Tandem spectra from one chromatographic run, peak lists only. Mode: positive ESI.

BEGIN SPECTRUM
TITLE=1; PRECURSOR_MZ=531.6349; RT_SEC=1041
• 195.0580	19
• 251.1280	15
• 339.2706	12
• 349.1124	100
• 362.7868	32
• 463.1417	19
• 473.2798	12
• 485.2748	13
• 486.3264	13
• 515.2263	14
END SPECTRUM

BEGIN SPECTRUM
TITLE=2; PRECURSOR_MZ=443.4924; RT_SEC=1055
• 226.8853	39
• 261.1183	100
• 306.8489	71
• 308.8333	53
• 374.8242	11
• 397.1581	12
• 399.1434	13
• 418.2443	10
• 423.3688	13
• 425.2558	10
END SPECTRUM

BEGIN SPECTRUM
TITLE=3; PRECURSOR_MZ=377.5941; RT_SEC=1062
• 183.0693	13
• 227.1528	12
• 251.1502	49
• 253.1630	22
• 279.1849	14
• 293.1721	100
• 294.2259	21
• 297.2377	18
• 307.2031	19
• 308.8259	13
END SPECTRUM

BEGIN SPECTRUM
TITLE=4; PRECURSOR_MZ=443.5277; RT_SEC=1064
• 226.8309	39
• 261.0623	99
• 262.7375	17
• 306.8042	100
• 307.8428	19
• 308.8079	63
• 374.7912	28
• 387.1765	14
• 397.1863	18
• 407.2067	21
END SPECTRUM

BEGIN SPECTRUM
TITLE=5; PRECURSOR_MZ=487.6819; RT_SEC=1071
• 305.1023	100
• 337.1782	58
• 345.1761	47
• 346.1816	55
• 423.1643	28
• 441.2734	31
• 444.7342	32
• 451.3361	34
• 458.3294	32
• 463.2251	34
END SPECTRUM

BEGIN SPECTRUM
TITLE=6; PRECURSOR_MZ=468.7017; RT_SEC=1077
• 327.1230	34
• 334.1895	24
• 335.1431	38
• 337.1495	100
• 338.2148	29
• 339.1510	78
• 341.1265	33
• 385.1690	40
• 419.1988	25
• 433.2624	43
END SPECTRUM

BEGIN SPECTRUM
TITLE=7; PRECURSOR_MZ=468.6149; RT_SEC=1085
• 299.1922	63
• 321.1604	34
• 327.1631	31
• 335.1538	36
• 337.1168	100
• 339.1346	86
• 392.2910	35
• 426.2651	49
• 433.2838	67
• 447.2825	33
END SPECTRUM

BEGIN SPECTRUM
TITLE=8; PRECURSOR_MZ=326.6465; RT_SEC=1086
• 184.2120	6
• 186.2329	100
• 187.2039	6
• 232.8963	16
• 252.0252	7
• 286.0891	7
• 299.1089	6
• 301.7964	23
• 302.7341	6
• 306.9710	7
END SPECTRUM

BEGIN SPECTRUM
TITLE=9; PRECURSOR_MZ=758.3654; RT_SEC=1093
• 664.3121	61
• 665.3821	100
• 710.0687	41
• 710.4630	58
• 710.8828	60
• 715.2240	43
• 716.0474	49
• 719.5007	46
• 738.2014	58
• 739.5925	70
END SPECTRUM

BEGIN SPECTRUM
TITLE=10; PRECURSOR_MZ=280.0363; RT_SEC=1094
• 149.0137	5
• 153.0510	16
• 154.0018	5
• 180.0283	100
• 182.0071	22
• 230.0701	13
• 248.1016	6
• 249.0925	10
• 252.0470	6
• 262.0027	10
END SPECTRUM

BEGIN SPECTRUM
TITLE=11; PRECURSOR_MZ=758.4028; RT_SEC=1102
• 599.4301	61
• 665.4156	100
• 697.7968	63
• 710.2446	67
• 712.2786	61
• 720.7514	74
• 733.9235	65
• 738.7042	68
• 739.5482	61
• 747.5313	78
END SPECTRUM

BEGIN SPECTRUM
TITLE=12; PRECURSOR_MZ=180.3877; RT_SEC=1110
• 113.9592	32
• 120.0560	61
• 131.9594	23
• 137.9808	25
• 151.1780	56
• 152.9832	92
• 156.0269	68
• 158.8419	46
• 160.9035	100
• 161.9594	37
END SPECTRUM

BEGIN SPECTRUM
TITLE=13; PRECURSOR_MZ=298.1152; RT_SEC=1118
• 153.0093	2
• 180.0319	47
• 182.0131	2
• 252.2148	2
• 276.8137	2
• 280.0735	100
• 281.1137	3
END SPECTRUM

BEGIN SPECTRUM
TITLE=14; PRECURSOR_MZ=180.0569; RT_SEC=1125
• 124.0843	3
• 142.9850	4
• 152.0531	5
• 153.0385	22
• 155.9175	3
• 158.8025	4
• 159.9145	100
• 161.0032	6
• 161.8263	3
• 177.8831	15
END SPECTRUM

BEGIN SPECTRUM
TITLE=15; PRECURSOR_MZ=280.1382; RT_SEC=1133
• 120.0679	6
• 153.0300	7
• 179.0570	5
• 180.0488	100
• 182.0759	16
• 248.1247	5
• 249.1816	10
• 262.0617	5
• 264.9172	5
• 275.9814	10
END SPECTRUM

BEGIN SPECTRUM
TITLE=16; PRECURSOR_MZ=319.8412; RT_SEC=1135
• 161.9845	46
• 189.9535	15
• 191.9911	36
• 272.0562	17
• 288.0975	13
• 290.0733	100
• 291.8876	18
• 294.7867	11
• 295.7408	11
• 299.8699	10
END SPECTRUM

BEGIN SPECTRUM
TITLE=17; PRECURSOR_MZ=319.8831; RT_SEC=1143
• 157.1607	20
• 249.0499	36
• 256.9890	20
• 272.2719	23
• 273.1148	36
• 283.1520	54
• 290.0955	100
• 291.7702	21
• 299.8661	27
• 301.0671	54
END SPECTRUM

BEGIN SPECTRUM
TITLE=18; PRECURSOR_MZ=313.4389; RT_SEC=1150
• 102.9840	36
• 111.1288	33
• 122.9945	61
• 125.0604	31
• 239.0647	34
• 257.2042	100
• 270.8655	32
• 278.1600	31
• 296.1920	58
• 302.3026	28
END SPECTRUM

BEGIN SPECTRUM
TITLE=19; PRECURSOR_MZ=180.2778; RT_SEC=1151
• 109.0215	10
• 120.0182	15
• 143.9278	6
• 150.0333	9
• 152.9801	23
• 159.9406	100
• 160.8835	27
• 161.9319	27
• 164.8699	9
• 177.9279	7
END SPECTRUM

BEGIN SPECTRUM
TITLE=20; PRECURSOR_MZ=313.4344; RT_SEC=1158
• 103.8972	14
• 111.0568	19
• 137.1589	26
• 173.0960	31
• 239.2200	32
• 257.2195	100
• 283.8160	21
• 295.1597	28
• 295.7303	15
• 296.1746	23
END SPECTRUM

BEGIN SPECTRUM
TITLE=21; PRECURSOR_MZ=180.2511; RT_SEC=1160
• 120.0671	22
• 138.0095	32
• 139.8332	4
• 152.9375	11
• 158.9035	43
• 159.8692	100
• 160.9218	19
• 161.8685	36
• 166.1141	3
• 177.8449	13
END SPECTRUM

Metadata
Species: Fungi
MS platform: amaZon X
Preparation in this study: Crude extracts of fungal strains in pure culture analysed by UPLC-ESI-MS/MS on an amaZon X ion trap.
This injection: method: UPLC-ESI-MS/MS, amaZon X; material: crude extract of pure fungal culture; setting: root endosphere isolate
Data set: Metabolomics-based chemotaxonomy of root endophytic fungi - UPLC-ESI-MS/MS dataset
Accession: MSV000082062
